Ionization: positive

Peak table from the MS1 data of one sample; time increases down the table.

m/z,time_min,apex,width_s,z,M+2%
515.369,15.44,1.7e1,4,-,-
165.994,15.45,5.0e1,2,-,-
317.284,15.45,4.9e1,3,-,-
146.982,15.45,3.8e1,12,-,-
715.180,15.45,1.8e1,4,-,-
506.468,15.46,2.3e1,4,-,-
927.242,15.46,2.1e1,5,-,-
518.465,15.46,1.8e1,10,-,-
112.085,15.46,1.7e1,10,-,-
178.986,15.46,1.6e1,4,-,-
536.528,15.47,3.9e1,3,-,-
588.544,15.47,2.8e1,6,-,-
632.614,15.47,2.7e1,7,-,-
551.531,15.47,2.4e1,8,-,-
635.637,15.47,1.9e1,8,-,-
394.342,15.47,1.6e1,4,-,-
467.275,15.47,1.5e1,3,-,-
142.988,15.48,4.5e1,3,-,-
526.530,15.48,3.7e1,9,-,-
508.483,15.48,3.0e1,5,-,-
103.959,15.48,2.1e1,9,-,-
605.579,15.48,2.1e1,4,-,-
633.416,15.48,1.3e1,3,-,-
579.579,15.48,2.0e1,5,-,-
676.695,15.48,1.5e1,5,-,-
167.987,15.48,1.5e1,2,-,-
596.603,15.49,2.5e1,9,-,-
568.577,15.49,2.4e1,4,-,-
117.963,15.49,2.1e1,9,-,-
577.548,15.49,1.7e1,6,-,-
535.510,15.49,1.7e1,6,-,-
528.544,15.49,1.6e1,9,-,-
102.132,15.49,1.4e1,7,-,-
111.975,15.49,1.4e1,3,-,-
626.566,15.49,1.2e1,3,-,-
158.966,15.50,3.2e1,3,-,-
341.923,15.50,1.8e1,5,-,-
109.520,15.50,1.3e1,6,-,-
478.438,15.50,1.2e1,5,-,-
540.547,15.51,4.5e1,5,-,-
453.780,15.51,3.7e1,6,-,-
563.541,15.51,1.9e1,6,-,-
558.502,15.51,1.6e1,6,-,-
715.194,15.51,1.6e1,4,-,-
606.600,15.52,3.2e1,7,-,-
618.433,15.52,1.9e1,4,-,-
524.506,15.53,4.0e1,5,-,-
608.606,15.53,3.3e1,5,-,-
676.679,15.53,2.0e1,6,-,-
518.475,15.53,1.9e1,6,-,-
928.223,15.53,1.5e1,4,-,-
628.580,15.53,1.5e1,5,-,-
242.889,15.53,1.5e1,9,-,-
494.806,15.53,2.7e1,13,-,-
482.466,15.53,2.5e1,3,-,-
110.519,15.53,2.3e1,6,-,-
539.194,15.53,2.2e1,4,-,-
569.591,15.53,1.4e1,5,-,-
619.618,15.53,1.4e1,4,-,-
524.519,15.54,4.5e1,13,-,-
536.517,15.54,4.3e1,17,-,-
313.267,15.54,4.0e1,7,-,-
602.559,15.54,2.9e1,6,-,-
537.527,15.54,2.7e1,4,-,-
100.962,15.54,2.1e1,4,-,-
317.289,15.54,2.0e1,5,-,-
112.965,15.54,1.5e1,6,-,-
634.639,15.55,2.6e1,5,-,-
556.592,15.55,1.2e1,5,-,-
590.567,15.56,4.4e1,21,-,-
578.567,15.56,4.2e1,7,-,-
604.573,15.56,3.8e1,4,-,-
183.969,15.56,2.3e1,6,-,-
182.190,15.56,2.3e1,7,-,-
103.960,15.56,1.8e1,3,-,-
597.623,15.56,1.5e1,10,-,-
620.619,15.57,2.8e1,4,-,-
622.635,15.57,2.7e1,7,-,-
588.555,15.57,2.6e1,7,-,-
137.966,15.57,2.5e1,8,-,-
607.597,15.57,1.9e1,7,-,-
246.873,15.57,1.3e1,4,-,-
554.558,15.58,3.8e1,18,-,-
660.641,15.58,1.9e1,4,-,-
578.557,15.59,4.8e1,4,-,-
154.981,15.59,3.5e1,8,-,-
581.571,15.59,2.3e1,7,-,-
109.522,15.59,1.3e1,4,-,-
624.626,15.59,2.7e1,3,-,-
159.972,15.59,1.2e1,4,-,-
136.024,15.59,1.2e1,3,-,-
241.888,15.60,5.2e1,9,-,-
927.251,15.60,1.6e1,4,-,-
413.259,15.60,1.5e1,3,-,-
163.991,15.61,4.1e1,28,-,-
648.650,15.61,2.9e1,6,-,-
495.467,15.61,1.6e1,8,-,-
272.890,15.61,1.2e1,3,-,-
594.283,15.62,3.6e1,4,-,-
574.527,15.62,3.1e1,11,-,-
245.881,15.62,2.9e1,11,-,-
630.593,15.62,2.4e1,6,-,-
500.523,15.62,1.5e1,9,-,-
666.429,15.62,1.4e1,5,-,-
672.663,15.62,1.2e1,6,-,-
550.534,15.63,4.9e1,15,-,-
142.987,15.63,4.2e1,5,-,-
567.569,15.63,2.2e1,19,-,-
241.882,15.64,4.4e1,10,-,-
633.416,15.64,4.3e1,5,-,-
604.572,15.64,3.5e1,6,-,-
602.569,15.64,3.0e1,5,-,-
577.554,15.64,2.0e1,3,-,-
523.491,15.64,1.3e1,5,-,-
615.407,15.64,4.3e1,5,-,-
588.545,15.64,3.3e1,6,-,-
507.265,15.64,2.5e1,4,-,-
546.495,15.64,2.3e1,7,-,-
528.423,15.64,1.5e1,4,-,-
554.566,15.65,4.1e1,5,-,-
580.586,15.65,3.9e1,2,-,-
606.601,15.65,3.8e1,5,-,-
146.985,15.65,3.5e1,11,-,-
649.410,15.65,3.2e1,6,-,-
158.965,15.65,3.0e1,8,-,-
648.639,15.65,2.4e1,3,-,-
605.598,15.65,2.1e1,4,-,-
167.985,15.65,1.7e1,5,-,-
391.284,15.65,1.5e1,5,-,-
578.574,15.66,4.5e1,5,-,-
508.484,15.66,2.6e1,8,-,-
382.255,15.66,1.6e1,4,-,-
538.531,15.67,5.4e1,29,-,-
622.620,15.67,3.6e1,5,-,-
138.979,15.67,3.4e1,2,-,-
616.570,15.67,3.1e1,14,-,-
101.008,15.67,2.4e1,4,-,-
494.466,15.67,2.3e1,6,-,-
633.607,15.67,2.1e1,6,-,-
609.611,15.67,1.9e1,4,-,-
637.647,15.67,1.4e1,4,-,-
102.127,15.67,1.3e1,5,-,-
117.964,15.67,1.3e1,9,-,-
243.886,15.68,4.7e1,18,-,-
638.647,15.68,2.7e1,6,-,-
560.514,15.68,2.6e1,8,-,-
715.185,15.68,2.3e1,12,-,-
482.477,15.68,2.0e1,4,-,-
112.962,15.68,1.3e1,4,-,-
524.512,15.69,4.8e1,12,-,-
608.600,15.69,3.8e1,6,-,-
145.955,15.69,3.6e1,12,-,-
453.795,15.69,3.1e1,5,-,-
553.545,15.69,2.7e1,7,-,-
401.287,15.69,2.1e1,4,-,-
183.967,15.69,2.1e1,6,-,-
630.607,15.69,1.6e1,4,-,-
505.236,15.69,1.5e1,6,-,-
100.961,15.69,1.5e1,5,-,-
512.404,15.69,1.3e1,3,-,-
648.625,15.70,2.8e1,9,-,-
619.596,15.70,1.7e1,4,-,-
542.562,15.70,1.6e1,4,-,-
513.517,15.70,1.6e1,5,-,-
110.523,15.70,1.5e1,4,-,-
574.530,15.71,4.6e1,3,-,-
534.500,15.71,3.7e1,24,-,-
620.602,15.71,3.4e1,5,-,-
607.599,15.71,1.9e1,3,-,-
663.668,15.71,1.7e1,3,-,-
336.320,15.71,1.2e1,4,-,-
580.576,15.72,4.8e1,3,1,-
592.582,15.72,4.7e1,7,-,-
385.337,15.72,3.8e1,7,-,-
496.481,15.72,3.4e1,8,-,-
429.406,15.72,2.5e1,4,-,-
340.358,15.72,1.9e1,5,-,-
223.990,15.73,6.5e1,18,-,-
510.497,15.73,4.2e1,5,-,-
138.977,15.73,3.2e1,4,-,-
110.518,15.73,2.4e1,9,-,-
159.974,15.73,1.5e1,4,-,-
242.890,15.73,1.2e1,4,-,-
554.564,15.74,4.3e1,4,-,-
634.621,15.74,3.2e1,5,-,-
101.508,15.74,2.5e1,17,-,-
799.524,15.74,2.0e1,3,-,-
700.665,15.74,1.3e1,4,-,-
564.554,15.75,6.3e1,10,-,-
592.571,15.75,4.4e1,3,-,-
646.615,15.75,2.6e1,9,-,-
552.548,15.75,5.2e1,12,-,-
568.581,15.75,3.9e1,5,-,-
594.598,15.76,4.2e1,4,-,-
142.992,15.76,3.1e1,2,-,-
650.660,15.76,2.7e1,8,-,-
506.471,15.76,2.5e1,3,-,-
605.587,15.76,2.4e1,4,-,-
509.349,15.76,2.0e1,7,-,-
114.015,15.76,1.7e1,10,-,-
